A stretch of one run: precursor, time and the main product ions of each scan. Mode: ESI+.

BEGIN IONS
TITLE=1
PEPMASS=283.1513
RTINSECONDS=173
178.1169 14
179.1328 6
205.1292 100
206.1297 10
209.8633 6
239.1032 7
END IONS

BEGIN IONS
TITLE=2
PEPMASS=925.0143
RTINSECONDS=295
677.9761 6
789.9837 7
790.9844 5
921.9044 6
922.0107 100
923.0132 38
END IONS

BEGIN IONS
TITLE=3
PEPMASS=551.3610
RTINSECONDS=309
263.1291 28
281.1414 37
295.1567 30
299.1499 46
300.1558 9
313.1664 66
317.1586 9
331.1785 36
332.1826 11
551.3604 100
END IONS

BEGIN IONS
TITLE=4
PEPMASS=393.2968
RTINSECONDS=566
60.0790 5
121.0089 5
121.0307 8
149.0222 70
150.0267 16
279.1618 3
391.2897 3
393.2961 100
END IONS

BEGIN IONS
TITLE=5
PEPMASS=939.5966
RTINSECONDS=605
416.1727 11
417.1804 9
471.2385 18
472.2423 11
527.2968 12
528.3010 10
659.3575 8
936.6342 9
937.5869 45
939.6002 100
END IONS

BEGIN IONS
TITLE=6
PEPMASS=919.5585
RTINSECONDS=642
101.0616 47
295.1313 56
360.1213 47
503.2344 84
531.2386 64
747.7491 53
789.9899 91
916.5805 77
917.5983 56
919.5547 100
END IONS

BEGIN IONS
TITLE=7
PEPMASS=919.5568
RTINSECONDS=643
376.1992 58
477.2685 65
503.2061 63
625.2574 63
677.9727 86
789.9919 76
916.5540 53
916.6108 77
917.6050 61
919.5602 100
END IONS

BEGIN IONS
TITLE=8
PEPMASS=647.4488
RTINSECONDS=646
123.0826 8
139.0742 8
211.0587 7
213.0735 23
423.1998 15
425.2119 7
535.3243 17
536.3257 8
537.3358 12
647.4489 100
END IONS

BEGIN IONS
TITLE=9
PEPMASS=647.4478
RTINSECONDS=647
139.0740 14
167.0711 10
195.0653 17
213.0767 20
213.1649 11
425.2169 13
461.2532 11
535.3167 33
537.3278 13
647.4481 100
END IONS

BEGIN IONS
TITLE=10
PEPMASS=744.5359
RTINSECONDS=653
205.0865 22
223.0969 18
233.0791 25
251.0907 100
269.0993 100
308.1485 30
572.3930 31
575.3539 26
742.5291 30
744.5355 79
END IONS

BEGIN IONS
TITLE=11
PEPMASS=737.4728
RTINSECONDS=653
195.1018 7
251.0896 8
281.1555 9
290.1370 8
308.1470 20
327.2267 12
429.1557 7
469.2900 8
550.4078 10
737.4763 100
END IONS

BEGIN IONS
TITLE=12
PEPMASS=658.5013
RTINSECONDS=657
161.0580 38
179.0695 32
189.0518 23
207.0637 33
225.0742 100
355.2058 36
467.3362 34
489.3174 29
656.4860 23
658.5012 40
END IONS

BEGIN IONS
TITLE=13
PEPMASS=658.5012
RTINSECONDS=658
179.0702 22
207.0636 39
225.0751 100
226.0779 17
243.0839 18
355.2098 19
467.3332 16
489.3163 19
601.4431 24
658.4996 53
END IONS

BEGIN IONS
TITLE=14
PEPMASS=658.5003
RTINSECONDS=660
161.0600 30
179.0679 28
197.0808 22
207.0648 40
225.0749 100
467.3355 28
546.3755 25
547.3774 20
549.3355 21
658.4995 89
END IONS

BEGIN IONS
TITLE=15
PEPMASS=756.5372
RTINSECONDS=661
256.1299 24
292.1508 10
299.0580 9
302.1359 11
320.1477 35
321.1503 10
584.3945 14
644.4086 11
696.5182 16
756.5375 100
END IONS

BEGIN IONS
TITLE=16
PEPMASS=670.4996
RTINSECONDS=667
276.1223 6
294.1185 6
334.1244 6
342.2687 8
428.2343 7
446.2483 37
447.2533 11
558.3723 50
559.3834 12
670.5007 100
END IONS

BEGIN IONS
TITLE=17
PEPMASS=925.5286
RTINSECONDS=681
525.2137 95
526.2156 53
543.2230 75
544.2238 54
587.2122 99
588.2150 67
629.2277 45
646.2244 59
922.0129 45
925.5271 100
END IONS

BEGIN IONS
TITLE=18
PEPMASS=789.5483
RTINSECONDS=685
207.1011 12
235.0995 13
279.0854 23
297.0961 25
617.4004 15
677.4227 11
729.5251 19
786.5861 24
787.5888 14
789.5478 100
END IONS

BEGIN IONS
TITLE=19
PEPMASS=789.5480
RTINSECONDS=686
233.0793 18
235.0981 21
279.0853 61
297.0955 34
617.4049 22
677.4168 17
729.5316 21
786.5808 17
787.5920 20
789.5482 100
END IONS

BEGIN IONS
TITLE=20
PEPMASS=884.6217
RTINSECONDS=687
515.2412 14
531.2384 31
549.2462 38
559.2323 25
591.2610 100
592.2670 26
608.2617 27
609.2702 67
610.2776 18
884.6215 22
END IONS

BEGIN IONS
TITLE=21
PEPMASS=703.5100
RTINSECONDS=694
135.0427 6
164.0761 8
244.1302 8
286.1438 7
322.1628 8
479.2593 8
479.3023 7
591.3853 27
592.3882 14
703.5094 100
END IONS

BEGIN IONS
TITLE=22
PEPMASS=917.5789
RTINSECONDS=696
551.2657 100
552.2701 72
553.2745 24
579.2610 7
606.2500 8
607.2606 10
639.2819 20
640.2895 8
830.5692 9
917.5784 45
END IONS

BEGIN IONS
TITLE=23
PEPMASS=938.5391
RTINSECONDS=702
525.2083 6
555.1882 9
556.1901 7
601.2275 100
602.2312 48
603.2292 25
604.2278 8
629.2233 9
938.5372 34
END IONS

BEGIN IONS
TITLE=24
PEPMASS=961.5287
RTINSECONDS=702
579.2210 100
580.2238 53
581.2181 33
623.2097 82
624.2104 40
625.2147 21
651.2060 58
652.2095 34
682.2294 16
961.5258 54
END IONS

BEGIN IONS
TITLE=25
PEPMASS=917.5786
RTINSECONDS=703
503.2441 13
552.2699 18
565.2438 32
579.2581 47
580.2643 24
607.2537 37
608.2576 13
639.2791 47
640.2840 17
917.5782 100
END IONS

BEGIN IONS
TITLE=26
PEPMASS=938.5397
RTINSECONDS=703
555.1874 10
556.1884 7
574.2375 7
601.2278 100
602.2309 47
603.2314 21
604.2347 7
629.2222 14
630.2267 7
938.5402 28
END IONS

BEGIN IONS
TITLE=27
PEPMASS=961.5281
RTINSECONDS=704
579.2200 100
580.2210 37
581.2231 25
623.2133 60
624.2172 26
651.2051 45
652.2057 14
682.2278 18
683.2298 17
961.5273 53
END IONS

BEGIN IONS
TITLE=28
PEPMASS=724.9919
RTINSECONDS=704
354.2402 6
607.3930 7
663.4370 8
663.4690 9
664.4637 11
685.4353 100
686.4377 21
687.4279 5
713.9680 7
722.5104 7
END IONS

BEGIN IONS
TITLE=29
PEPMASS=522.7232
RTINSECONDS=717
229.1024 4
270.3781 7
522.7232 100
END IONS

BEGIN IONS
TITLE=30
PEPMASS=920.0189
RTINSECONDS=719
506.5172 28
518.4886 29
535.5344 26
563.5483 29
578.5773 35
579.5513 32
604.5667 26
607.5601 26
918.0355 49
920.0203 100
END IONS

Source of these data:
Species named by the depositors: Alcyonacea
Acquired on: maXis 4G
Preparation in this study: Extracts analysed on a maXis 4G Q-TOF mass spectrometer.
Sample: method: maXis 4G, LC-MS/MS
Dataset: SIO coral
